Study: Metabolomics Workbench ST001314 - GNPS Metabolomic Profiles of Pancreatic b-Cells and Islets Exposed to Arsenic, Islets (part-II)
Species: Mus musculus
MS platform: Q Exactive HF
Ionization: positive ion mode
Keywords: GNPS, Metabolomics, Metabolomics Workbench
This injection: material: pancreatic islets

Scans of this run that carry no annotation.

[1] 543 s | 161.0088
vs 50-100% | 115.014; 129.030
s 15-50% | 127.035; 159.013; 132.958; 96.938; 146.994; 133.025; 146.974; 114.948
m 4-15% | 113.019; 147.019; 147.042; 133.063; 116.966; 119.019; 161.011; 130.982; 88.022; 80.945; 102.948
w 0-4% | 119.033; 121.950; 116.053; 103.939; 144.999; 105.003; 98.958; 132.977; 131.952; 97.005; 119.951; 128.964; 144.977; 118.957; 86.993

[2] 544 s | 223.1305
vs 50-100% | 223.133; 191.104
s 15-50% | 177.965; 84.960; 145.967
m 4-15% | 163.976; 149.963; 191.025; 163.030; 162.999; 191.981; 159.983; 195.977; 104.951; 177.990; 105.935; 90.948; 167.973; 178.000; 149.023; 208.957; 102.970
w 0-4% | 191.145; 127.957; 181.040; 134.961; 177.054; 192.106; 100.992; 181.994; 165.090; 74.953; 144.990

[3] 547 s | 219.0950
vs 50-100% | 219.096; 205.012; 178.056
s 15-50% | 165.048; 190.995; 187.001; 175.001
m 4-15% | 84.960; 156.990; 177.049
w 0-4% | 172.986; 203.143; 206.013; 191.061; 179.059; 173.014; 205.057; 172.952

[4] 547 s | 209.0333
vs 50-100% | 84.960
s 15-50% | 162.999
m 4-15% | 102.970; 144.990; 98.987; 181.008; 177.009; 116.999
w 0-4% | 120.981; 149.012; 101.986; 100.959

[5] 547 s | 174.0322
vs 50-100% | 160.014
s 15-50% | 161.010
m 4-15% | 98.959; 159.015; 131.983; 132.081; 114.964; 117.966; 157.998; 145.998; 174.031; 116.966; 130.982; 132.980; 160.965
w 0-4% | 81.945; 118.963; 146.995; 142.951; 159.104; 80.945; 118.065

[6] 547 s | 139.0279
vs 50-100% | 74.096
s 15-50% | 88.953; 125.039; 111.023; 84.960
m 4-15% | 114.089; 90.952; 106.963; 102.970; 120.981
w 0-4% | 93.069; 74.931; 112.965

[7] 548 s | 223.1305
vs 50-100% | 223.133; 191.104
s 15-50% | 177.964; 84.959; 163.977
m 4-15% | 145.966; 163.030; 149.963; 195.978; 177.995; 90.948; 105.935; 191.024; 162.997; 149.023
w 0-4% | 191.980; 159.985; 127.957; 181.992; 208.958; 104.950; 89.940; 123.947; 102.970; 205.123; 98.987; 144.994; 192.108; 167.972; 159.958; 90.977; 55.935; 134.963; 52.928

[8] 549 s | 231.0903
vs 50-100% | 217.032; 84.959; 198.985
s 15-50% | 199.023; 203.018; 187.021; 221.106; 56.965; 184.969; 185.006; 203.096; 147.033; 183.912
m 4-15% | 168.976; 129.022; 173.007; 102.970; 217.954; 201.924; 169.009; 174.130; 217.075; 154.994; 199.105; 169.096; 171.013; 74.919; 83.020; 74.957

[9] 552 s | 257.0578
vs 50-100% | 245.045
s 15-50% | 213.097; 231.107
m 4-15% | 203.938; 227.039; 230.958; 212.946; 84.960; 243.031; 213.959; 168.925; 231.971; 185.928; 179.014; 227.113; 183.911; 186.937; 227.934
w 0-4% | 72.937; 225.020; 244.927; 246.052; 215.036; 195.087; 209.048; 128.963; 201.098

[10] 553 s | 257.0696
vs 50-100% | 242.929; 229.075
s 15-50% | 84.960; 210.952; 247.085; 216.912; 200.918
m 4-15% | 243.042; 244.047; 234.924; 214.934; 224.919; 182.909; 211.067; 204.950; 243.093; 186.940; 228.959; 243.931; 140.069; 218.930; 224.965; 232.945; 225.041; 196.924; 168.929
w 0-4% | 198.903; 199.065; 209.862; 170.959; 229.034

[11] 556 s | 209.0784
vs 50-100% | 84.960
s 15-50% | 163.001
m 4-15% | 102.970; 144.991; 209.079; 98.987; 177.011; 181.008
w 0-4% | 117.000; 120.981; 149.012; 100.959; 101.987

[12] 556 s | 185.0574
vs 50-100% | 88.953
s 15-50% | 106.963
m 4-15% | 138.989; 120.979; 152.969; 104.948; 124.973; 84.959
w 0-4% | 91.940

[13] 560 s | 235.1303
vs 50-100% | 235.130
s 15-50% | 207.054; 189.043; 163.028
m 4-15% | 220.982; 100.991; 119.001; 145.017; 84.959
w 0-4% | 221.978; 179.107; 181.040; 56.965; 225.063; 57.070; 221.027; 203.062; 190.971; 189.006; 191.967; 216.983

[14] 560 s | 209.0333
vs 50-100% | 84.960
s 15-50% | 162.999; 102.970
m 4-15% | 144.990; 98.986; 177.012; 181.006; 116.999
w 0-4% | 120.981; 149.012; 101.986

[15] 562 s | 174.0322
vs 50-100% | 160.014
s 15-50% | 161.010
m 4-15% | 98.959; 159.015; 131.982; 132.081; 145.998; 114.964; 117.966; 157.998; 174.032; 116.967; 130.982; 132.979; 160.964; 81.945
w 0-4% | 118.963; 142.950; 159.104; 146.994; 80.945; 142.003; 118.065; 145.088

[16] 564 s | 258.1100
vs 50-100% | 258.109
s 15-50% | 230.956; 84.959; 212.945
m 4-15% | 243.931; 245.066; 227.060
w 0-4% | 244.925; 201.942; 211.961; 241.074; 184.937; 60.081; 123.113; 55.989

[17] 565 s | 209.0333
vs 50-100% | 84.960
s 15-50% | 163.001; 102.970
m 4-15% | 144.991; 98.987; 177.011
w 0-4% | 181.008; 117.000; 120.981; 149.012; 101.986; 100.958

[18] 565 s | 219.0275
vs 50-100% | 205.011
s 15-50% | 190.994; 175.001
m 4-15% | 187.000; 84.959; 156.990; 172.985
w 0-4% | 191.060; 203.142; 200.926; 173.014; 205.056; 172.952; 189.018; 206.012; 204.966

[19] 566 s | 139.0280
vs 50-100% | 74.096
s 15-50% | 88.953; 125.039; 111.023; 84.960; 114.089
m 4-15% | 90.952; 106.963; 102.970; 74.931; 121.041; 56.965; 96.078; 93.069; 112.966; 93.012
w 0-4% | 83.049; 97.065

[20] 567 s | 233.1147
vs 50-100% | 233.117
s 15-50% | 219.027; 205.010; 189.017
m 4-15% | 175.002; 201.018; 172.951
w 0-4% | 171.006; 187.030; 186.997; 84.960; 156.992; 201.076; 220.031; 204.968; 173.015; 175.135; 154.938

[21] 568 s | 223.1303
vs 50-100% | 223.132
s 15-50% | 191.104; 177.964; 84.960; 163.976
m 4-15% | 145.967; 191.024; 195.979; 90.948; 165.090; 177.995; 163.028; 149.962; 162.994; 127.956; 105.935; 149.023; 159.983; 167.973; 191.983; 208.955; 104.950; 181.991; 134.962
w 0-4% | 159.955; 181.038; 144.958; 119.003; 177.129; 102.970; 165.959; 144.985

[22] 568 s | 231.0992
vs 50-100% | 217.034; 198.986; 203.018
s 15-50% | 199.019; 84.960; 187.022; 183.912; 184.973; 185.007; 173.006
m 4-15% | 217.077; 202.960; 221.845; 168.975; 199.064; 213.040

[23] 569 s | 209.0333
vs 50-100% | 84.960
s 15-50% | 163.001; 102.970
m 4-15% | 144.990; 98.987; 177.010; 181.008
w 0-4% | 120.981; 117.000; 149.012; 83.049; 135.007; 101.986; 100.958

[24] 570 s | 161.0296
vs 50-100% | 115.015; 129.030
s 15-50% | 127.035; 159.013; 132.958; 96.938; 133.025; 146.973; 113.019
m 4-15% | 146.993; 114.948; 147.018; 147.041; 119.018; 116.965; 133.062; 130.981; 88.021; 119.032
w 0-4% | 103.939; 128.963; 80.945; 137.029; 97.004; 144.997; 116.052; 121.949; 119.951; 86.992; 105.003; 83.930; 102.948; 105.070; 67.935

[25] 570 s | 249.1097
vs 50-100% | 165.047; 220.906; 204.986; 203.022; 84.960
s 15-50% | 234.955; 235.002; 205.985; 202.894; 235.994; 221.034; 192.909; 216.989; 174.901; 185.011; 217.037; 187.974; 238.914; 220.989; 231.094; 206.976; 221.908; 189.008
m 4-15% | 191.972; 217.985; 131.005

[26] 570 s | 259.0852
vs 50-100% | 245.071; 212.945; 203.938; 230.957; 84.960; 213.960
s 15-50% | 231.971; 185.928; 186.936; 227.062; 168.925; 183.912; 227.933
m 4-15% | 213.044; 244.927; 213.921; 201.923; 227.980; 167.918; 209.048; 197.928; 231.051; 195.033; 217.954; 227.106; 226.960; 217.075; 200.952; 214.928; 204.948; 96.994; 213.092
w 0-4% | 196.921; 152.067

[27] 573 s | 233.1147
vs 50-100% | 233.113
s 15-50% | 219.028; 205.009
m 4-15% | 189.018; 175.001; 201.020; 172.951
w 0-4% | 187.000; 84.960; 171.006; 186.965; 173.014; 219.073; 204.968; 218.955; 187.031; 190.961; 60.081; 182.902; 156.992; 200.982; 154.942; 190.995; 158.927; 169.019; 201.076

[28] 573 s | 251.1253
vs 50-100% | 206.980; 251.125; 236.991
s 15-50% | 188.969; 218.980; 98.984; 205.011; 192.964
m 4-15% | 220.994; 204.964; 207.980; 133.076; 174.954; 84.960; 222.975; 237.991; 207.024; 219.977; 236.940
w 0-4% | 208.956; 233.116; 241.024; 202.984; 191.060; 176.970; 176.939; 186.998; 73.094; 189.967; 220.028; 232.921; 158.929; 64.039; 160.958; 106.056

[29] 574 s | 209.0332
vs 50-100% | 84.960
s 15-50% | 163.000; 102.970
m 4-15% | 144.991; 177.010; 98.987; 181.009; 117.000
w 0-4% | 120.981; 149.013

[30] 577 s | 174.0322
vs 50-100% | 160.014
s 15-50% | 161.010
m 4-15% | 98.959; 159.015; 131.984; 132.081; 145.998; 174.031; 117.966; 114.964; 157.998; 160.965; 132.981; 116.966; 130.982
w 0-4% | 118.963; 81.945; 142.950; 159.985; 146.995; 142.002; 80.945; 159.104; 99.957; 155.986
